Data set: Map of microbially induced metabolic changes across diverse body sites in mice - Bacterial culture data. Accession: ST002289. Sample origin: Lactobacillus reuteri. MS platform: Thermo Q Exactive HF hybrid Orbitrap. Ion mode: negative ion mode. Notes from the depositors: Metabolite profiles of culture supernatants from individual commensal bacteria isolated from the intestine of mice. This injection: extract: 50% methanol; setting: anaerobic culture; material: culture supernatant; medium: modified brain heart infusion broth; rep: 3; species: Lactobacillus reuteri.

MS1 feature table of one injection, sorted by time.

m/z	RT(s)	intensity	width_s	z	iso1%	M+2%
259.953	411	1.4e4	3	-	-	-
324.019	411	1.4e4	10	-	-	-
517.184	411	1.2e4	9	-	-	-
418.751	411	1.1e4	6	-	-	-
478.706	411	1.1e4	8	-	-	-
208.934	411	1.1e4	4	-	-	-
265.987	411	9.7e4	7	1	10	34
188.045	411	8.6e4	4	-	-	-
217.047	411	4.5e4	3	-	-	-
61.988	411	3.9e4	6	-	-	-
351.076	411	2.6e4	2	-	-	-
190.042	411	2.6e4	4	-	-	-
556.312	411	2.1e4	11	-	-	-
472.761	411	1.6e4	6	-	-	-
509.174	411	1.6e4	5	-	-	-
164.909	411	1.5e4	14	-	-	-
501.142	411	1.4e4	5	-	-	-
446.020	411	1.3e4	10	-	-	-
219.044	411	1.3e4	16	-	-	-
283.163	412	1.0e5	3	-	-	-
529.284	412	8.9e4	3	-	-	-
354.847	412	6.7e4	7	-	-	-
364.197	412	5.9e4	2	-	-	-
290.854	412	5.6e4	9	-	-	-
310.149	412	3.1e4	3	-	-	-
179.055	412	2.5e4	6	-	-	-
242.100	412	2.0e4	3	-	-	-
318.119	412	1.8e4	3	-	-	-
428.779	412	1.7e4	7	-	-	-
148.979	412	1.4e4	12	-	-	-
416.800	412	1.3e4	6	-	-	-
644.197	412	1.3e4	6	-	-	-
347.046	412	1.3e4	8	-	-	-
312.165	412	1.1e4	3	-	-	-
312.863	412	9.3e4	8	-	-	-
451.215	412	7.2e4	5	1	19	-
356.844	412	6.9e4	7	-	-	-
113.008	412	6.0e4	10	-	-	-
314.860	412	5.4e4	8	-	-	-
146.982	412	4.7e4	10	-	-	-
370.821	412	3.5e4	9	-	-	-
232.896	412	3.3e4	8	-	-	-
296.064	412	3.2e4	7	-	-	-
422.834	412	3.1e4	6	-	-	-
382.847	412	3.0e4	8	-	-	-
300.883	412	2.8e4	7	-	-	-
372.818	412	2.8e4	9	-	-	-
424.832	412	2.7e4	8	-	-	-
440.805	412	2.4e4	6	-	-	-
293.149	412	2.4e4	7	-	-	-
102.976	412	2.4e4	3	-	-	-
306.828	412	2.3e4	8	-	-	-
482.790	412	2.0e4	6	-	-	-
430.776	412	1.9e4	8	-	-	-
438.808	412	1.8e4	10	-	-	-
227.076	412	1.8e4	7	-	-	-
415.200	412	1.7e4	17	-	-	-
390.059	412	1.7e4	14	-	-	-
519.202	412	1.6e4	6	-	-	-
498.764	412	1.5e4	7	-	-	-
323.135	412	1.4e4	3	-	-	-
508.792	412	1.4e4	7	-	-	-
410.043	412	1.1e4	9	-	-	-
364.876	413	1.0e5	7	-	-	-
155.009	413	7.5e4	5	-	-	-
111.020	413	7.4e4	5	-	-	-
366.873	413	6.0e4	7	-	-	-
388.062	413	5.4e4	14	-	-	-
286.176	413	5.0e4	7	-	-	-
380.850	413	4.2e4	8	-	-	-
586.239	413	3.9e4	8	1	31	31
157.870	413	3.8e4	3	-	-	-
336.166	413	2.8e4	3	-	-	-
492.819	413	1.8e4	6	-	-	-
456.049	413	1.7e4	12	-	-	-
506.795	413	1.2e4	6	-	-	-
480.793	413	1.1e4	5	-	-	-
112.963	414	8.2e4	4	-	-	-
432.863	414	5.0e4	6	-	-	-
434.860	414	3.7e4	6	-	-	-
248.886	414	3.2e4	7	-	-	-
256.901	414	3.0e4	10	-	-	-
448.837	414	2.7e4	7	-	-	-
516.824	414	1.8e4	7	-	-	-
490.822	414	1.8e4	5	-	-	-
92.920	414	1.8e4	7	-	-	-
338.865	414	1.7e4	8	-	-	-
502.848	414	1.5e4	7	-	-	-
518.821	414	1.4e4	5	-	-	-
74.962	414	1.3e4	12	-	-	-
112.975	414	1.3e4	15	-	-	-
368.870	414	1.2e4	5	-	-	-
254.904	414	9.7e4	10	-	-	-
390.879	414	7.3e4	9	-	-	-
316.873	414	3.0e4	9	-	-	-
500.850	414	2.9e4	6	-	-	-
229.155	414	2.0e4	10	-	-	-
450.834	414	1.8e4	8	-	-	-
112.993	414	1.5e4	6	-	-	-
654.226	414	1.2e4	7	-	-	-
568.837	414	1.1e4	6	-	-	-
324.889	415	4.5e4	9	-	-	-
392.876	415	2.7e4	8	-	-	-
384.860	415	2.6e4	10	-	-	-
112.975	415	2.1e4	3	-	-	-
332.163	415	1.4e4	7	-	-	-
295.126	415	1.3e4	12	-	-	-
458.866	416	5.6e4	9	-	-	-
594.840	416	2.0e4	7	-	-	-
474.840	416	1.5e4	9	-	-	-
512.876	416	1.4e4	9	-	-	-
459.994	416	1.2e4	9	-	-	-
392.007	416	1.2e4	9	-	-	-
596.268	416	1.0e5	7	1	32	-
442.892	416	9.8e4	8	1	7	34
227.139	416	4.0e4	22	-	-	-
664.255	416	3.2e4	7	1	28	-
180.066	416	2.6e4	6	-	-	-
112.976	416	2.1e4	7	-	-	-
460.863	416	1.8e4	8	-	-	-
112.991	416	1.7e4	3	-	-	-
406.852	416	1.4e4	9	-	-	-
180.878	416	1.4e4	5	-	-	-
528.850	416	1.2e4	9	-	-	-
334.048	417	7.4e4	6	1	9	-
102.948	417	6.3e4	6	-	-	-
402.035	417	6.2e4	5	1	11	-
154.996	417	6.0e4	20	-	-	-
510.879	417	4.7e4	7	-	-	-
344.003	417	4.5e4	6	-	-	-
361.105	417	4.1e4	5	1	12	-
159.869	417	4.0e4	5	-	-	-
470.022	417	3.6e4	6	-	-	-
526.853	417	3.3e4	8	-	-	-
411.991	417	3.0e4	6	-	-	-
479.978	417	2.8e4	5	-	-	-
328.114	417	2.7e4	6	-	-	-
578.866	417	2.6e4	8	-	-	-
182.976	417	2.1e4	19	-	-	-
527.213	417	2.0e4	10	1	38	-
214.048	417	1.8e4	7	-	-	-
254.161	417	1.5e4	5	-	-	-
350.022	417	1.5e4	6	-	-	-
732.242	417	1.3e4	6	-	-	-
274.021	417	1.3e4	6	-	-	-
216.134	417	1.3e4	8	-	-	-
344.217	418	3.3e4	15	-	-	-
538.010	418	1.9e4	6	-	-	-
605.997	418	1.9e4	5	-	-	-
485.996	418	1.6e4	5	-	-	-
418.009	418	1.6e4	5	-	-	-
556.047	418	1.4e4	11	-	-	-
547.965	418	1.3e4	6	-	-	-
673.984	418	1.3e4	5	-	-	-
368.032	418	1.3e4	9	-	-	-
429.092	418	1.2e4	5	-	-	-
553.983	418	1.1e4	5	-	-	-
196.946	418	9.2e4	22	-	-	-
536.882	418	8.7e4	9	1	7	7
130.957	418	5.4e4	34	-	-	-
484.868	418	3.6e4	10	-	-	-
280.907	418	2.7e4	18	-	-	-
552.856	418	2.6e4	9	-	-	-
534.065	418	2.1e4	22	-	-	-
292.985	418	2.0e4	16	-	-	-
662.828	418	1.1e4	6	-	-	-
615.952	418	1.1e4	4	-	-	-
588.895	419	6.4e4	10	1	10	-
604.869	419	4.7e4	9	1	14	-
348.894	419	4.5e4	17	-	-	-
416.881	419	4.1e4	11	-	-	-
327.968	419	3.8e4	4	-	-	-
462.876	419	3.2e4	19	-	-	-
488.059	419	2.6e4	23	-	-	-
656.882	419	2.2e4	5	-	-	-
181.965	419	2.0e4	4	-	-	-
129.975	419	1.9e4	24	-	-	-
224.998	419	1.8e4	21	-	-	-
482.051	419	1.8e4	29	-	-	-
672.856	419	1.6e4	9	-	-	-
360.973	419	1.6e4	7	-	-	-
478.850	419	1.4e4	20	-	-	-
620.843	419	1.2e4	10	-	-	-
79.957	419	1.1e4	9	-	-	-
394.889	420	1.1e5	20	1	9	9
84.990	420	8.2e4	47	-	-	-
466.077	420	6.9e4	28	1	12	-
420.072	420	3.7e4	28	-	-	-
259.981	420	3.3e4	5	-	-	-
410.863	420	2.7e4	23	-	-	-
342.876	420	2.1e4	26	-	-	-
395.955	420	2.0e4	4	-	-	-
530.863	420	1.8e4	10	-	-	-
151.996	420	1.5e4	24	-	-	-
303.971	420	1.3e4	12	-	-	-
463.942	420	1.1e4	3	-	-	-
334.176	420	2.9e4	7	-	-	-
290.970	420	1.4e4	16	-	-	-
150.055	421	1.9e4	21	-	-	-
129.962	421	1.5e4	32	-	-	-
